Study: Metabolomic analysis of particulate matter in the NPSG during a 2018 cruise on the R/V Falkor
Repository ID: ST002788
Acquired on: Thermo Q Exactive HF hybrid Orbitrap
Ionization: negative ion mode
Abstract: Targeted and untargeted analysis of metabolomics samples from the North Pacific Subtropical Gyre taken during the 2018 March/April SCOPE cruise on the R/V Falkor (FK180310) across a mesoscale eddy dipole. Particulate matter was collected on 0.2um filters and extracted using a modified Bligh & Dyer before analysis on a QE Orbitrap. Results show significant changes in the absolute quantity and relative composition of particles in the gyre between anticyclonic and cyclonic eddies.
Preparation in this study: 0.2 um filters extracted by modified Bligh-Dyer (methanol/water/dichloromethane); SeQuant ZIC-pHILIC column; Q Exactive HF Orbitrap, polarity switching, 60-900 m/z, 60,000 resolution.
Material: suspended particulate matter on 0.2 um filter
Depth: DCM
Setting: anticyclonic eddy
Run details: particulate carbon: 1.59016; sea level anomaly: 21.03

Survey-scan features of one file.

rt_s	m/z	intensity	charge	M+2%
554	657.336	6.1e4	-	-
554	544.492	6.1e4	-	-
554	834.678	5.8e4	-	-
554	767.335	5.7e4	-	-
554	765.339	5.7e4	-	-
554	698.661	5.6e4	-	-
554	553.991	5.5e4	-	-
554	427.653	5.4e4	-	-
554	842.001	5.0e4	-	-
554	352.989	5.0e4	-	-
555	148.863	4.0e5	-	-
555	208.934	2.8e5	-	-
555	836.675	2.3e5	3	-
555	106.922	2.1e5	-	-
555	498.991	1.3e5	-	-
555	497.660	1.2e5	-	-
555	498.326	1.2e5	-	-
555	286.912	1.2e5	-	-
555	697.331	1.1e5	-	-
555	659.331	1.0e5	-	-
555	835.345	1.0e5	-	-
555	210.931	9.3e4	-	-
555	840.668	8.1e4	3	-
555	692.005	7.5e4	-	-
555	550.663	6.8e4	-	-
555	178.949	6.5e4	-	-
555	783.672	6.4e4	3	-
555	288.909	5.7e4	-	-
555	642.996	5.6e4	-	-
555	150.860	5.6e4	-	-
555	800.008	5.1e4	-	-
556	128.998	2.5e5	-	-
556	130.995	1.4e5	-	-
556	500.322	8.9e4	-	-
556	517.324	6.2e4	-	-
556	480.657	5.7e4	-	-
557	551.994	6.6e4	-	-
557	675.004	6.3e4	1	-
557	302.981	5.7e4	-	-
558	329.483	2.6e5	-	-
558	356.983	2.3e5	-	-
558	695.333	2.2e5	-	-
558	694.002	2.0e5	1	-
558	785.004	1.2e5	-	-
558	490.490	8.9e4	-	-
558	496.994	8.7e4	-	-
558	834.014	8.5e4	-	-
558	383.485	8.3e4	-	-
558	407.989	8.1e4	-	-
558	784.338	7.5e4	-	-
558	802.670	7.1e4	-	-
558	678.331	7.0e4	-	-
558	606.329	6.8e4	-	-
558	88.003	6.0e4	-	-
558	516.658	5.7e4	-	-
558	589.992	5.7e4	-	-
558	553.325	5.7e4	-	-
558	624.662	5.7e4	-	-
558	513.996	5.6e4	-	-
558	62.984	5.5e4	-	-
558	542.494	5.0e4	-	-
559	160.841	6.8e5	-	-
559	78.918	5.8e5	-	-
559	488.493	8.0e4	-	-
559	384.483	6.7e4	-	-
559	803.336	6.5e4	-	-
559	381.488	5.5e4	-	-
559	543.494	5.4e4	-	-
560	382.486	8.7e4	-	-
560	640.998	6.6e4	-	-
562	78.918	5.4e5	-	-
562	517.990	1.2e5	-	-
562	800.674	6.2e4	-	-
562	552.660	5.3e4	-	-
562	463.988	9.9e4	-	-
562	835.011	8.9e4	-	-
562	598.493	8.6e4	1	-
562	642.330	6.7e4	-	-
562	838.339	5.4e4	-	-
562	658.002	5.4e4	-	-
563	112.984	6.0e4	-	-
563	570.994	5.9e4	-	-
566	63.991	8.9e4	-	-
568	128.864	5.3e4	-	-
570	113.923	3.9e5	-	-
570	227.326	6.1e4	-	-
571	210.931	6.2e4	-	-
572	159.905	1.8e5	-	-
572	116.916	1.0e5	-	-
572	60.869	6.5e4	-	-
573	286.912	5.2e4	-	-
573	128.516	5.9e4	-	-
573	130.860	5.7e4	-	-
573	131.274	5.5e4	-	-
574	94.979	5.2e5	-	-
574	126.903	4.4e5	-	-
574	130.916	5.9e4	-	-
575	208.934	1.3e5	-	-
575	252.942	1.1e5	-	-
575	197.957	7.6e4	-	-
575	263.018	6.5e4	-	-
575	213.862	5.7e4	-	-
576	170.913	5.1e5	-	-
576	190.876	3.1e5	-	-
576	198.954	2.3e5	-	-
576	169.917	1.5e5	-	-
576	189.880	1.5e5	-	-
576	284.768	1.1e5	-	-
576	330.919	1.0e5	-	-
576	138.920	7.1e4	-	-
577	188.879	6.3e5	-	-
577	168.916	5.5e5	-	-
577	186.882	5.5e5	1	-
577	204.848	4.3e5	1	-
577	318.735	4.0e5	1	98
577	214.859	3.4e5	1	46
577	322.729	2.7e5	-	-
577	212.862	2.2e5	-	-
577	210.840	1.9e5	-	-
577	312.909	1.8e5	-	-
577	324.727	1.3e5	-	-
577	314.906	1.1e5	-	-
577	192.874	9.6e4	-	-
577	316.738	9.0e4	-	-
577	258.921	8.9e4	-	-
577	286.765	7.3e4	-	-
577	184.893	6.3e4	-	-
578	172.910	1.6e5	-	-
578	171.914	1.5e5	-	-
578	246.870	8.7e4	-	-
578	162.842	6.1e4	-	-
578	212.906	5.4e4	-	-
579	108.936	2.0e5	-	-
579	96.953	1.4e5	-	-
579	143.070	1.1e5	-	-
579	228.904	9.8e4	-	-
579	159.844	7.2e4	-	-
579	244.873	7.1e4	-	-
579	161.842	6.0e4	-	-
579	99.969	5.4e4	-	-
580	226.907	1.2e5	-	-
580	166.927	1.1e5	-	-
580	197.808	9.4e4	-	-
580	65.997	8.3e4	-	-
580	195.810	6.6e4	-	-
581	134.864	6.1e5	-	-
581	152.947	3.8e5	-	-
581	136.862	2.5e5	-	-
581	169.833	2.1e5	-	-
581	208.941	1.6e5	-	-
581	171.831	1.2e5	-	-
581	74.961	1.2e5	-	-
581	210.938	9.8e4	-	-
581	134.894	8.3e4	-	-
581	90.009	6.7e4	-	-
581	117.054	5.7e4	-	-
582	60.982	3.4e5	-	-
582	167.836	1.8e5	-	-
582	151.950	1.7e5	-	-
582	168.836	1.3e5	-	-
582	172.830	1.1e5	-	-
582	201.113	8.3e4	-	-
582	137.035	5.2e4	-	-
583	150.950	6.2e5	-	-
583	61.027	1.7e5	-	-
583	170.833	1.5e5	-	-
583	155.058	1.5e5	-	-
583	60.957	1.5e5	-	-
583	80.011	6.7e4	-	-
583	196.024	6.0e4	-	-
583	154.944	5.5e4	-	-
584	124.006	3.5e5	-	-
584	143.070	2.2e5	-	-
584	89.023	1.4e5	-	-
584	96.953	9.0e4	-	-
584	60.869	3.3e5	-	-
584	61.027	1.4e5	-	-
585	138.066	5.5e4	-	-
586	60.983	7.0e5	-	-
586	128.031	2.6e5	-	-
586	60.978	8.9e4	-	-
586	140.918	6.9e4	-	-
586	157.000	6.5e4	-	-
586	180.030	5.3e4	-	-
587	143.070	2.7e5	-	-
587	273.098	9.3e4	-	-
587	124.998	5.7e4	-	-
587	153.018	5.5e4	-	-
588	60.947	1.7e5	-	-
588	231.087	1.5e5	-	-
588	125.035	1.4e5	-	-
588	117.091	9.5e4	-	-
588	111.055	9.2e4	-	-
589	61.036	1.5e5	-	-
589	227.327	1.4e5	-	-
589	233.103	1.3e5	-	-
590	82.953	1.1e5	-	-
590	135.982	8.0e4	-	-
591	184.007	8.9e4	-	-
591	257.939	8.2e4	-	-
